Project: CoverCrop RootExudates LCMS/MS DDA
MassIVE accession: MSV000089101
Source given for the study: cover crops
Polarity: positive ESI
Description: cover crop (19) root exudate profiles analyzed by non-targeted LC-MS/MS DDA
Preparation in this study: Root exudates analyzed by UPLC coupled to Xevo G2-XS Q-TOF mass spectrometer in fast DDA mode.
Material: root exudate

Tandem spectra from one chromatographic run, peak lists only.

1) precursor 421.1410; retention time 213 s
(141.077, 2.61);
(162.036, 2.50);
(199.128, 3.57);
(305.152, 5.41);
(308.062, 5.17);
(319.138, 6.03);
(363.162, 100.00);
(364.159, 10.46);
(364.176, 9.49);
(393.255, 3.39)

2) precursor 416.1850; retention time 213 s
(70.065, 11.93);
(99.040, 12.16);
(103.039, 100.00);
(121.090, 10.74);
(189.069, 13.12);
(197.138, 10.74);
(220.100, 11.45);
(243.075, 21.47);
(297.168, 11.45);
(331.993, 11.93)

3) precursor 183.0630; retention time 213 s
(97.969, 15.67);
(98.106, 23.81);
(100.055, 14.04);
(115.054, 100.00);
(115.065, 17.32);
(116.057, 14.57);
(167.064, 14.04);
(167.075, 11.86);
(168.069, 44.35);
(168.081, 11.68)

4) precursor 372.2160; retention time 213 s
(96.081, 10.28);
(114.092, 100.00);
(115.095, 7.10);
(204.082, 5.14);
(206.120, 8.24);
(210.149, 14.01);
(210.160, 5.95);
(224.130, 14.54);
(228.156, 5.73);
(228.166, 7.99)

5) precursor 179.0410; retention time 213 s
(77.039, 96.09);
(79.058, 24.48);
(96.959, 20.32);
(105.028, 28.59);
(105.037, 100.00);
(107.066, 34.42);
(118.070, 18.69);
(152.065, 30.49);
(153.070, 22.30);
(162.058, 16.72)

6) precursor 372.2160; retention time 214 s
(99.043, 4.72);
(114.092, 100.00);
(114.102, 17.87);
(115.091, 5.52);
(201.057, 4.96);
(207.078, 6.72);
(210.150, 8.00);
(211.020, 4.80);
(224.129, 13.50);
(228.165, 17.92)

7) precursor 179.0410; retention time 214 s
(77.039, 100.00);
(105.037, 92.58);
(105.046, 14.49);
(122.068, 14.05);
(123.043, 11.24);
(151.060, 10.39);
(152.059, 43.26);
(152.066, 41.41);
(153.068, 12.08);
(164.075, 14.33)

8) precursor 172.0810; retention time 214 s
(91.056, 100.00);
(115.057, 51.88);
(116.061, 41.61);
(117.059, 75.82);
(129.071, 37.91);
(131.084, 48.37);
(157.077, 37.19);
(157.086, 52.61);
(157.093, 90.77);
(158.086, 47.36)

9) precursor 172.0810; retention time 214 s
(91.055, 29.02);
(115.055, 35.46);
(116.060, 53.10);
(117.061, 24.31);
(129.068, 34.73);
(130.065, 17.84);
(131.095, 18.92);
(156.081, 30.74);
(157.079, 47.23);
(157.093, 100.00)

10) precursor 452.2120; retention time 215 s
(210.119, 2.15);
(247.165, 3.08);
(252.206, 2.45);
(352.222, 100.00);
(353.216, 4.27);
(353.228, 15.58);
(434.171, 2.07)

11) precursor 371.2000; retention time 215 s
(89.062, 94.14);
(99.047, 17.16);
(114.089, 33.69);
(114.097, 17.52);
(133.087, 58.98);
(177.121, 15.58);
(178.086, 19.27);
(228.154, 55.08);
(228.166, 100.00);
(254.154, 17.16)

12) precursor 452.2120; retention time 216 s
(252.202, 2.67);
(267.178, 4.12);
(300.144, 3.22);
(352.222, 100.00);
(353.215, 3.08);
(353.231, 12.27);
(357.137, 3.46);
(366.195, 2.85);
(407.158, 2.97);
(434.186, 3.58)

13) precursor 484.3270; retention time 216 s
(114.093, 62.11);
(224.132, 16.81);
(227.177, 100.00);
(228.176, 21.52);
(242.160, 14.55);
(322.241, 15.37);
(340.263, 42.82);
(354.239, 25.73);
(466.341, 28.88);
(467.323, 18.24)

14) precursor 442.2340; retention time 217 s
(160.094, 50.49);
(204.122, 60.60);
(204.130, 30.74);
(248.153, 100.00);
(290.150, 22.20);
(292.180, 83.98);
(336.196, 48.71);
(380.231, 24.00);
(424.259, 36.62);
(425.110, 33.67)

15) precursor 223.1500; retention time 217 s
(97.064, 36.09);
(97.071, 26.82);
(97.966, 33.39);
(97.972, 49.06);
(109.040, 28.87);
(123.098, 38.67);
(127.123, 100.00);
(131.088, 32.48);
(141.116, 28.36);
(189.146, 51.56)

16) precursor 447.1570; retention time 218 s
(136.041, 65.13);
(240.960, 40.44);
(255.038, 42.69);
(297.067, 34.82);
(315.145, 100.00);
(325.130, 40.44);
(334.139, 40.44);
(365.181, 41.55);
(402.187, 43.61);
(403.125, 88.76)

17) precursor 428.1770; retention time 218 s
(97.099, 3.53);
(104.107, 32.23);
(104.117, 4.21);
(124.999, 5.26);
(129.110, 3.45);
(184.072, 100.00);
(184.082, 45.24);
(255.108, 4.43);
(374.174, 4.06);
(410.202, 5.65)

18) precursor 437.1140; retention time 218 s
(134.069, 90.31);
(138.132, 72.59);
(169.060, 72.59);
(226.075, 74.19);
(248.098, 79.03);
(277.103, 90.31);
(322.248, 100.00);
(338.156, 74.19);
(391.183, 75.12);
(437.120, 70.94)

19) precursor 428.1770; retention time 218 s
(86.103, 3.67);
(104.109, 41.67);
(123.045, 3.23);
(125.064, 3.23);
(184.074, 100.00);
(245.141, 4.35);
(272.005, 3.67);
(314.140, 3.40);
(334.049, 3.40);
(428.181, 7.37)

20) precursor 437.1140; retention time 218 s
(131.091, 38.29);
(139.042, 38.29);
(152.053, 45.77);
(181.050, 40.44);
(193.053, 41.50);
(208.106, 100.00);
(268.056, 60.65);
(379.127, 44.87);
(379.141, 59.40);
(394.167, 45.77)

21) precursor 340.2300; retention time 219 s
(107.051, 13.54);
(114.093, 37.23);
(114.102, 18.62);
(149.026, 13.82);
(177.057, 22.56);
(209.168, 100.00);
(209.186, 25.10);
(279.117, 25.95);
(280.072, 14.66);
(322.251, 51.03)

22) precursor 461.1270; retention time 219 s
(185.043, 100.00);
(202.053, 23.92);
(202.062, 45.22);
(205.047, 18.20);
(264.061, 20.58);
(329.088, 18.42);
(347.085, 30.04);
(347.103, 34.18);
(393.214, 14.30);
(399.144, 74.77)

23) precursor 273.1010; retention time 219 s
(109.069, 23.61);
(122.057, 25.70);
(128.948, 36.82);
(138.061, 23.61);
(141.030, 41.68);
(161.061, 32.64);
(187.059, 36.11);
(190.102, 30.57);
(212.153, 30.57);
(255.215, 100.00)

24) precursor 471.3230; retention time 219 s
(100.114, 90.32);
(167.077, 52.32);
(227.175, 69.23);
(230.234, 55.71);
(337.206, 100.00);
(358.274, 95.41);
(359.269, 75.16);
(453.343, 80.45);
(454.236, 70.92);
(455.259, 85.29)

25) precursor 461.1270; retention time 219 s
(167.028, 20.13);
(167.038, 25.61);
(185.042, 96.70);
(185.054, 27.83);
(202.058, 39.74);
(329.075, 23.03);
(329.091, 100.00);
(347.099, 84.76);
(399.141, 59.91);
(399.168, 36.53)

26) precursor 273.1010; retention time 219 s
(67.059, 68.16);
(121.980, 42.41);
(128.958, 72.69);
(152.064, 48.48);
(185.033, 54.53);
(188.031, 43.93);
(190.094, 46.97);
(192.104, 43.93);
(205.046, 90.41);
(205.058, 100.00)

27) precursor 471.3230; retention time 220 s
(165.103, 41.63);
(227.169, 40.13);
(230.221, 38.63);
(278.159, 68.93);
(358.273, 84.04);
(435.333, 49.23);
(439.192, 100.00);
(453.146, 50.66);
(453.345, 73.48);
(454.323, 41.63)

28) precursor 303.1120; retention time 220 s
(97.027, 17.11);
(146.087, 28.07);
(149.066, 13.16);
(150.092, 27.19);
(201.118, 14.48);
(201.975, 18.42);
(217.104, 42.56);
(225.127, 14.48);
(231.137, 33.78);
(245.137, 100.00)

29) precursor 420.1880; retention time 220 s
(170.043, 24.60);
(181.019, 26.46);
(185.112, 38.15);
(223.062, 29.41);
(247.104, 25.23);
(290.998, 26.46);
(351.074, 28.91);
(363.166, 100.00);
(375.238, 51.84);
(403.195, 28.91)

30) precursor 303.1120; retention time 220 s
(99.055, 21.98);
(113.073, 14.34);
(125.063, 21.03);
(135.005, 20.07);
(141.059, 14.34);
(143.070, 17.68);
(219.070, 18.64);
(245.140, 100.00);
(245.153, 27.72);
(286.145, 19.59)
